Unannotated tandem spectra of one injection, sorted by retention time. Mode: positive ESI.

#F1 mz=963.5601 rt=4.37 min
strong (>30%): 397.2579 177.1099 133.0879 89.0635
medium (5-30%): 962.0286 961.7812 960.5316 265.1627 243.1451 221.1334 199.1246 175.0988 124.0820 87.0455

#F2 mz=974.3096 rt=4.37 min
strong (>30%): 221.1377 177.1122 155.1013 133.0855 124.0818 89.0623
medium (5-30%): 972.7882 419.2540 265.1614 199.1141 131.0692 117.0922 102.0712 87.0462

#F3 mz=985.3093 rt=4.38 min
strong (>30%): 529.2050 243.1453 221.1336 177.1113 133.0865 102.0685 89.0638 87.0474
medium (5-30%): 983.7889 982.8046 359.2195 265.1555 161.1140 80.0591

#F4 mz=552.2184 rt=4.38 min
strong (>30%): 529.2045 177.1109 146.0937 133.0870 124.0823 102.0707 89.0628
medium (5-30%): 413.2274 221.1353 199.1233 168.1058 155.0992 87.0470 80.0582

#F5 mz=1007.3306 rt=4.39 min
strong (>30%): 1005.8259 631.1379 221.1305 177.1099 175.0995 133.0877 89.0613 80.0574
medium (5-30%): 906.2595 649.1748 573.3302 190.1198 166.0879 102.0661

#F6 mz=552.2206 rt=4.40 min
strong (>30%): 529.2047 511.1967 413.2304 177.1130 146.0947 133.0876 124.0823 89.0629
medium (5-30%): 530.2100 493.1846 431.2415 414.2331 102.0705 80.0586

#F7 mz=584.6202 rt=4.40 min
strong (>30%): 177.1125 146.0953 133.0877 124.0825 102.0710 89.0632
medium (5-30%): 221.1372 199.1253 190.1204 168.1084 166.0905 155.0998 87.0475 80.0584

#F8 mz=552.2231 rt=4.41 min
strong (>30%): 529.2073 133.0871 89.0637
medium (5-30%): 530.2122 511.1939 413.2302 395.2213 177.1143 155.1007 146.0963 124.0842 102.0714 87.0477 80.0591

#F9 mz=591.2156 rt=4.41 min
strong (>30%): 177.1128 146.0956 133.0880 124.0834 102.0712 89.0639
medium (5-30%): 221.1376 199.1270 188.1028 168.1088 166.0902 155.1015 87.0474 80.0590

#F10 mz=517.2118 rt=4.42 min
strong (>30%): 517.2194 177.1142 146.0964 142.9399 133.0884 124.0837 102.0723 89.0637 80.0598
medium (5-30%): 199.1180 168.1080 155.0983 137.0674 111.0731

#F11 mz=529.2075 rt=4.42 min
strong (>30%): 177.1122 133.0885 124.0830 102.0703 89.0638 87.0477 80.0586
medium (5-30%): 251.0776 221.1383 175.0955 168.1070 155.0997 146.0983 144.0805

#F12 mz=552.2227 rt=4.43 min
strong (>30%): 529.2076 511.1972 177.1130 146.0958 133.0885 124.0836 102.0710 89.0633
medium (5-30%): 530.2108 493.1867 431.2416 413.2364 221.1370 166.0930

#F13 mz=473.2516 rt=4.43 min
strong (>30%): 357.2756
medium (5-30%): 375.2857 359.2780 358.2835 207.1361 181.1240 161.1344 133.0886 121.1009 89.0643 87.0473
weak (<5%): 357.2168 195.1381 109.1026

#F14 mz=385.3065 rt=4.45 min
strong (>30%): 385.3058
medium (5-30%): 367.3006 343.1174 324.2714 258.9835 253.2000 243.2154 213.1596 195.1379 156.0953 113.1000 107.0839 97.0667 85.0297

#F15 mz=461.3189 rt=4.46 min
strong (>30%): 461.3226
medium (5-30%): 459.7927 439.0269 429.2954 429.1212 346.1535 285.1104 274.1489 256.9301 232.1669 194.1548 191.0375 188.0783 87.0490

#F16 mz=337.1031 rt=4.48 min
strong (>30%): 337.0991
medium (5-30%): 320.6711 312.9127 307.1535 306.1575 297.1545 296.1240 266.9168 263.0950 259.2031 252.0460 172.9402 154.1314 119.0888

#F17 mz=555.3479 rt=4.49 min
strong (>30%): 553.2870 530.2072 529.2059 511.1947 431.2352 414.2393 413.2332 373.2735 355.2585 199.1255 177.1153 146.0927 133.0884 89.0643

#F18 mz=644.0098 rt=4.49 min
strong (>30%): 644.0046 155.0997 133.0887 89.0650
medium (5-30%): 642.3160 393.1871 221.1413 177.1113 168.1125 166.0900 146.0968 102.0712 90.0651 87.0474

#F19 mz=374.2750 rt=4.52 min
strong (>30%): 374.2730 356.2617 355.2598
medium (5-30%): 337.2452 261.1862 247.1689 245.1532 239.1803 213.1647 185.1342 159.1184 147.1199 145.1036
weak (<5%): 107.0897

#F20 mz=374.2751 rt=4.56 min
strong (>30%): 355.2611
medium (5-30%): 374.2739 356.2649 337.2503 254.2031 245.1536 239.1789 213.1642 199.1497 159.1190 145.1029
weak (<5%): 357.2668 273.1851 227.1796

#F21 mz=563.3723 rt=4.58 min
strong (>30%): 563.3714
medium (5-30%): 561.2991 515.2282 355.2645 146.0944 133.0896 102.0694 89.0639
weak (<5%): 466.7152 429.2607 429.2206 415.2230 178.1091 142.9398

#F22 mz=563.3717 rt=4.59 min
strong (>30%): 563.3715
medium (5-30%): 561.2266 560.5662 477.2138 466.0254 441.1293 413.2578 397.2711 292.8637 168.1092 162.1343 131.0756 124.0825 89.0635

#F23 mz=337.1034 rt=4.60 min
strong (>30%): 337.1025
medium (5-30%): 331.2104 331.0919 318.1413 314.2112 285.1089 230.1000 202.9545 191.1100 179.0824 169.1046 123.1180 114.0553 100.0429

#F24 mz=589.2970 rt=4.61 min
strong (>30%): 343.1666 301.1544 180.1026
medium (5-30%): 467.2333 466.2340 344.1711 303.1639 302.1647 181.1057 177.1137 166.0921 133.0890 102.0710 89.0622

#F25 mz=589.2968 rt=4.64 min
strong (>30%): 466.2345 343.1676 301.1540 180.1036
medium (5-30%): 589.3008 467.2260 344.1685 303.1703 302.1554 177.1161 166.0905 164.0748 133.0887 89.0645

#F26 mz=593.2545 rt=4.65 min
strong (>30%): 591.3292 303.1710 301.1542 181.1088 180.1049 133.0905 124.0824
medium (5-30%): 574.2817 468.2396 344.1722 343.1787 177.1157 102.0712 89.0638

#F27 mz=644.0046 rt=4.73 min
strong (>30%): 641.2953 625.1361 606.6586 577.0552 532.2758 219.1174 188.1091 179.1132 177.1154 166.0935 146.0957 124.0827 102.0699 89.0659

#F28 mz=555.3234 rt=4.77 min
strong (>30%): 553.4835 553.2941 495.2328 491.5274 457.3106 381.1557 363.9832 333.2137 302.1222 237.2539 164.0458 146.0947 117.0958 89.0667

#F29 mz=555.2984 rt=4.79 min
strong (>30%): 553.2916 545.2009 518.3130 511.1604 210.0969 199.1319 178.0573 174.1441 165.0950 133.1029 133.0889 133.0516 129.1052 122.0355

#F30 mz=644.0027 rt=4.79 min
strong (>30%): 623.3237 601.1311 598.0385 497.9569 488.7780 434.9742 419.9032 402.1578 324.1885 283.2458 241.1173 174.1747 146.1060 133.0884

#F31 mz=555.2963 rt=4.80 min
strong (>30%): 553.2841 552.3349 550.4844 527.0226 510.0198 435.1947 351.0301 350.1370 337.2500 159.0241 156.0225 119.0925 89.0632 85.0334

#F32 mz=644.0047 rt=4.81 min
strong (>30%): 644.0059
medium (5-30%): 622.0223 611.5054 602.1052 594.3879 518.7010 415.9749 349.7196 288.8250 287.6814 286.1118 265.1528 229.1040 116.0733

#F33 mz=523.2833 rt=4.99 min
strong (>30%): 523.2819 464.2109
medium (5-30%): 466.2154 465.2135 445.2851 421.2712 380.1868 362.1764 342.3174 341.3065 228.0300 173.0230 106.0533 88.0453

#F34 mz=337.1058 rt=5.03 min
strong (>30%): 337.1041
medium (5-30%): 331.2163 328.2038 290.8562 265.1297 261.9776 260.1227 247.1417 234.1559 225.9004 219.1701 165.0802 151.0372 144.1042

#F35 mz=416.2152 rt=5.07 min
strong (>30%): 119.0904
medium (5-30%): 414.3261 387.7063 339.2286 311.0002 306.2035 288.8339 270.9560 269.1107 235.2028 197.1310 159.0989 122.0264 120.0949

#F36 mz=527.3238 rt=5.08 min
strong (>30%): 342.3100 341.3088
medium (5-30%): 525.2885 524.4749 508.3166 502.4870 465.2068 464.2039 421.2737 347.2158 242.9405 132.0871 88.0346 87.9856

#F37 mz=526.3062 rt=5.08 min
strong (>30%): 524.2878 523.2812 465.2123 464.2099 341.3058
medium (5-30%): 526.3097 508.3034 466.2130 421.2635 354.3028 267.2677 106.0554 95.0902 88.0448

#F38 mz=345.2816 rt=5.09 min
strong (>30%): 345.2815 85.0337
medium (5-30%): 333.0166 326.2605 285.2057 277.3167 273.1192 271.0752 269.1327 264.2453 183.1804 176.0169 95.0920 83.0914

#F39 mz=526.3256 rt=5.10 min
strong (>30%): 524.2871 523.2786 465.2115 464.2059 342.3066 341.3031
medium (5-30%): 501.3150 466.2148 421.2761 339.3084 313.0453 308.2942 243.1635 155.0117

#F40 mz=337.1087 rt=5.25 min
strong (>30%): 337.1086
medium (5-30%): 329.1896 321.0649 308.0771 294.0117 272.9270 208.0557 154.9519 84.0851
weak (<5%): 316.1119 236.1692 208.1368 121.0994 85.0344

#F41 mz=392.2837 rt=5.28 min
strong (>30%): 392.2807 85.0332
medium (5-30%): 360.0630 358.0509 337.2012 335.2226 204.0339 200.9921 195.0869 183.0694 133.1063 119.0885 111.0898 99.0515

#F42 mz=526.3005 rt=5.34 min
strong (>30%): 421.2730 342.3071 341.3056
medium (5-30%): 508.2995 466.2130 440.1963 422.2697 354.3052 185.0565 173.0255 155.0146 151.1583 149.0286 88.0424

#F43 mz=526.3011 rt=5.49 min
strong (>30%): 341.3058
medium (5-30%): 520.9624 466.9212 421.2776 357.2385 354.3069 343.3118 342.3066 339.2787 184.0761 173.0227 155.0116 106.0554 88.0438

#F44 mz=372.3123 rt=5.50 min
strong (>30%): 372.3158 85.0337
medium (5-30%): 370.2940 357.1515 350.0091 337.9821 329.9648 313.2412 296.1489 288.7126 269.9406 227.2060 212.2069 144.1038

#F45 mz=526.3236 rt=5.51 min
strong (>30%): 342.3122 341.3073
medium (5-30%): 508.3161 421.2738 354.3036 283.1995 260.0514 221.2074 173.0217 157.0856 155.0159 123.1230 106.0544 88.0445

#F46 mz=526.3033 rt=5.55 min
strong (>30%): 341.3048 106.0533
medium (5-30%): 526.3068 508.2944 458.1921 423.2772 422.2746 354.3072 342.3081 308.2979 267.2750 173.0252 98.9915 88.0440

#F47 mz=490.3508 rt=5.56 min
strong (>30%): 490.3538
medium (5-30%): 488.2911 464.1052 460.2021 425.1902 419.1792 372.1411 288.9253 261.0346 203.0306 119.0884 103.0476 95.0913 85.0339

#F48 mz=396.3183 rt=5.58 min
strong (>30%): 85.0345
medium (5-30%): 394.3022 338.1085 313.0462 302.9665 235.1127 225.1130 203.1186 144.1071 144.0925 137.1363 137.0968 133.1054 109.1063

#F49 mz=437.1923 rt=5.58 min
strong (>30%): 299.2614
medium (5-30%): 437.1953 423.9054 418.3404 416.0238 415.1014 415.0152 379.2261 357.2352 300.2668 268.0578 158.1024 118.9240 96.9285

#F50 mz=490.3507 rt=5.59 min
strong (>30%): 490.3505
medium (5-30%): 488.3399 473.0621 468.6909 460.2077 456.1240 443.2700 255.0035 250.9413 172.0760 167.0386 122.0357 116.9658 85.0313

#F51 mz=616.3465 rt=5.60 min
strong (>30%): 616.3523 540.0064 532.3036 455.9908 313.2707 289.9451 288.9258 287.9485 274.9371 250.9129 246.9233 245.9419 244.9242 188.0957

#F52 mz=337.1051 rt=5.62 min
strong (>30%): 337.1044
medium (5-30%): 335.2128 335.1509 307.2139 277.2249 277.1096 265.2753 253.2058 250.8863 219.0578 152.9898 145.9872 142.0770 93.0354

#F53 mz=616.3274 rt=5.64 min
strong (>30%): 540.0083 533.3125 532.3092 476.0001 455.9918 393.9660 313.2741 287.9501 265.9423 250.9097 246.9188 245.9378 243.9411 185.9488

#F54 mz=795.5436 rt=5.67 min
strong (>30%): 795.5493
medium (5-30%): 719.4395 651.0909 647.4340 584.3997 562.9855 300.2347 296.9560 270.2120 242.9757 232.8948 203.0860 149.1374 121.0841

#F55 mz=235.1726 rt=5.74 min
strong (>30%): 235.1721 179.1091
medium (5-30%): 228.9590 212.8989 188.0938 130.8746 83.9161

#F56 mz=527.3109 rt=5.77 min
strong (>30%): 342.3082 341.3066
medium (5-30%): 508.3063 503.2685 454.8325 421.2768 354.2993 266.9213 173.0244 155.0123 142.9427 106.0525 98.9859 88.0442

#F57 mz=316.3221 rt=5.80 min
strong (>30%): 316.3258 298.3131
medium (5-30%): 299.3151 299.2005 268.8356 268.2917 256.2649 256.2437 221.1039 186.9185 150.0647 149.0614 139.1560 125.1374

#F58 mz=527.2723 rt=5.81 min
strong (>30%): 341.3037
medium (5-30%): 422.2693 421.2704 354.2976 343.3181 342.3053 313.2770 260.0672 218.9355 173.0224 155.0134 142.9421 106.0508 88.0444

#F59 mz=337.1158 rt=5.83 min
strong (>30%): 320.2917 277.1342 186.8698 109.1000
medium (5-30%): 335.2460 333.0866 314.1354 302.2275 262.0673 177.0462 166.0906 148.9093 136.0529 114.0588

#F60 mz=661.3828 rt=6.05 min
strong (>30%): 661.3830
medium (5-30%): 581.8401 581.6298 355.1012 332.1166 316.0374 311.9506 279.8194 261.0301 229.1627 216.9144 213.0140 192.9610 133.0945

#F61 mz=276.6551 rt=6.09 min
strong (>30%): 149.0274
medium (5-30%): 269.0409 258.1247 246.9943 242.7389 237.9946 219.1420 211.1117 196.9797 184.0754 172.9574 145.1072 121.0328 83.0912

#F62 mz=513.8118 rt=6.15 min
strong (>30%): 513.8159 459.2447 313.2777 184.0767 104.1121
medium (5-30%): 512.3030 479.3356 478.3358 449.1929 355.6683 198.9671 159.0009 142.0297 86.1017

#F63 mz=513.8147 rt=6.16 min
strong (>30%): 459.2466 104.1129 86.1032
medium (5-30%): 512.2888 478.3297 467.1590 459.2081 442.5438 363.2155 313.2827 184.0764 146.9858 125.0261 95.0908

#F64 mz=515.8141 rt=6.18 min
strong (>30%): 459.2479 104.1111
medium (5-30%): 515.8166 475.2386 460.2506 416.2252 367.3031 341.2857 331.0772 313.2758 198.9745 184.0759 146.9837 86.1021

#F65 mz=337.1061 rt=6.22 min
strong (>30%): 337.1061
medium (5-30%): 331.2176 330.1369 319.3144 297.1295 283.0544 235.9155 233.1222 214.0449 165.0776 147.0036 125.0271 116.0632 99.9822

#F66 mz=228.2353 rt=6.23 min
strong (>30%): 228.2335
medium (5-30%): 213.1446 208.0325 192.1847 189.0429 159.0233 125.0993
weak (<5%): 163.1523

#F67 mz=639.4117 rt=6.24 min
strong (>30%): 639.4059
medium (5-30%): 637.5076 464.3500 457.3288 363.1186 349.0631 285.0393 262.0962 243.1574 193.9113 155.1166 154.1015
weak (<5%): 534.2575 102.0711

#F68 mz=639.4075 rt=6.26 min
strong (>30%): 639.4073
weak (<5%): 637.5138 636.4003 567.3138 518.3106 399.2380 391.1989 383.6591 375.2029 359.1999 246.7609 193.0944 175.1034 141.0548

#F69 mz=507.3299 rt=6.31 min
strong (>30%): 507.3319
weak (<5%): 505.2955 476.3941 435.0194 380.2662 369.3536 354.6996 300.0646 273.2587 195.0056 184.0810 161.1383 159.1255 136.9352

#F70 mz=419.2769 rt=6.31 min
strong (>30%): 419.2755
medium (5-30%): 357.2325 339.2219
weak (<5%): 401.2430 375.2503 358.2294 314.1872 297.2460 293.1205 286.1022 237.0962 184.0726 159.9756 155.0142

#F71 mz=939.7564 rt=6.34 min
strong (>30%): 640.4904 639.4877 357.2336 339.2216
medium (5-30%): 641.5010 375.2451 358.2393 345.2384 321.2120
weak (<5%): 643.4659 639.2782 376.2485 341.2221 340.2262

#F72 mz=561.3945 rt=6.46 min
strong (>30%): 561.3940
medium (5-30%): 538.2554 510.6990 472.4524 443.0896 422.3216 421.1967 397.1684 365.1311 238.8689 216.9574 142.0189 136.9359 80.9532

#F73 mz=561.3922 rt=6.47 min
strong (>30%): 539.0320 523.2174 494.6806 494.4860 482.2711 469.2982 399.2973 391.3130 289.9270 219.0180 218.0533 161.0240 156.0817 104.1064

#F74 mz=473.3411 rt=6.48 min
strong (>30%): 473.3468
medium (5-30%): 388.7987 385.0354 368.2514 343.0712 331.2120 308.1172 279.1599 255.0787 230.8832 148.1153 129.0779 90.0649 85.0151

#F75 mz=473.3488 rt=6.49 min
strong (>30%): 473.3453
medium (5-30%): 471.3411 456.3476 439.2379 434.6752 355.2195 308.2311 240.1043 201.1063 199.1249 166.1300 132.1032 119.0901 108.0920

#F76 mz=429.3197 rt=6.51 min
strong (>30%): 429.3166 427.3616
medium (5-30%): 427.2988 426.3445 407.1649 399.8026 389.0619 372.3206 341.2472 276.1955 248.2614 171.1228 163.0396 99.0593

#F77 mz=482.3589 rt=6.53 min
strong (>30%): 482.3556 341.3062 313.2758
medium (5-30%): 480.3491 464.3147 457.1310 342.3100 339.2886 312.2328 310.3123 184.0733 132.1113 104.1117 103.9959

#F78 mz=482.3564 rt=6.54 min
strong (>30%): 482.3610 480.3418 104.1124
medium (5-30%): 480.3099 464.3058 457.1340 448.4880 416.7684 341.3033 341.2497 339.2855 313.2759 299.2637 184.0780

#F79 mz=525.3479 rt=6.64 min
strong (>30%): 341.3085
medium (5-30%): 508.3074 422.2740 421.2733 401.2644 354.3000 342.3074 339.3177 184.0748 173.0291 155.0132 106.0550 88.0445
weak (<5%): 509.4026

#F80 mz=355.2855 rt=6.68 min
strong (>30%): 355.2810 337.2790 263.2398 245.2289 109.1059
medium (5-30%): 331.3003 264.2396 246.2305 179.1851 149.1362 135.1210 95.0907 84.1135 84.0942

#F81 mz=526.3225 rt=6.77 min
strong (>30%): 341.3071 184.0760
medium (5-30%): 526.3181 524.3665 508.3045 421.2683 354.3021 342.3112 260.0531 173.0224 155.0132 106.0553 95.0913 88.0446

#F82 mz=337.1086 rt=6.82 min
strong (>30%): 337.1051
medium (5-30%): 326.2354 319.2720 291.0904 287.2052 285.2229 255.0918 214.8751 207.1755 177.0929
weak (<5%): 314.2129 297.1247 255.1330 226.8760

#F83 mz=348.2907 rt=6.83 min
strong (>30%): 348.2864 303.1853
medium (5-30%): 329.2636 321.2017 303.0359 292.2858 285.1646 266.1113 206.1790 193.1430 177.1153 171.1108 139.0410 116.0721

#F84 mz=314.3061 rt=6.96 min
strong (>30%): 314.3090
medium (5-30%): 310.6668 298.2720 297.2875 283.3434 228.1146 197.0603 176.9290 149.0615 148.8880 98.9261 85.1046 83.0917
weak (<5%): 311.1831

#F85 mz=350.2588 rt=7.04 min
strong (>30%): 350.2599
medium (5-30%): 333.2169 332.2110 331.2154 314.2777 314.2071 313.2700 313.2026 292.1249 239.2412 231.1497 223.0511 167.0260 85.1062

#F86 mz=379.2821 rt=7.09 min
strong (>30%): 379.2820
medium (5-30%): 377.2624 376.7753 184.0764
weak (<5%): 377.3224 371.8201 363.3066 361.2095 343.1300 303.2268 264.2712 185.0114 154.9435 137.0312

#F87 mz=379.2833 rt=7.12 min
strong (>30%): 379.2812
medium (5-30%): 377.2627 377.1795 363.2744 362.2118 361.2105 343.2085 341.2210 271.2033 264.2666 198.0579 184.0767 155.1277 81.0746

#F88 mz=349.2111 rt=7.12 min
strong (>30%): 349.2122
medium (5-30%): 347.0485 331.1528 327.0763 262.1831 228.1836 193.1272 137.1363 86.1092
weak (<5%): 282.9922 164.1534

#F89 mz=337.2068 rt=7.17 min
strong (>30%): 291.0942 281.1027 242.0002 231.2241 223.0180 201.0169 181.0336 174.9763 162.0812 140.9859 133.0017 122.0627 109.1083 104.0835

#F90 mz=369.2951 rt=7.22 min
strong (>30%): 369.2975
medium (5-30%): 340.1785 337.2471 330.1671 328.1309 324.3056 316.2753 299.1564 281.3113 187.1149 140.1571 122.0293 95.0912 85.0792

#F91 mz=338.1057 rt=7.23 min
strong (>30%): 336.1606 321.2822 318.2338 296.2661 292.2798 255.0955 215.0244 189.0141 171.0149 170.0009 169.0148 167.0398 158.9991 140.9906

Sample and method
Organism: Homo sapiens
MS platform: impact
Preparation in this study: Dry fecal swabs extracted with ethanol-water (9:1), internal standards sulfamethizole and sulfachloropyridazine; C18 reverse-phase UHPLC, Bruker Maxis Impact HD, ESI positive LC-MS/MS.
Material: feces
Method: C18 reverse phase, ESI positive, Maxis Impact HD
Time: day 6
Extract: ethanol-water (9:1)
Clinical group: healthy
Study: Malawi Legume Study
Accession: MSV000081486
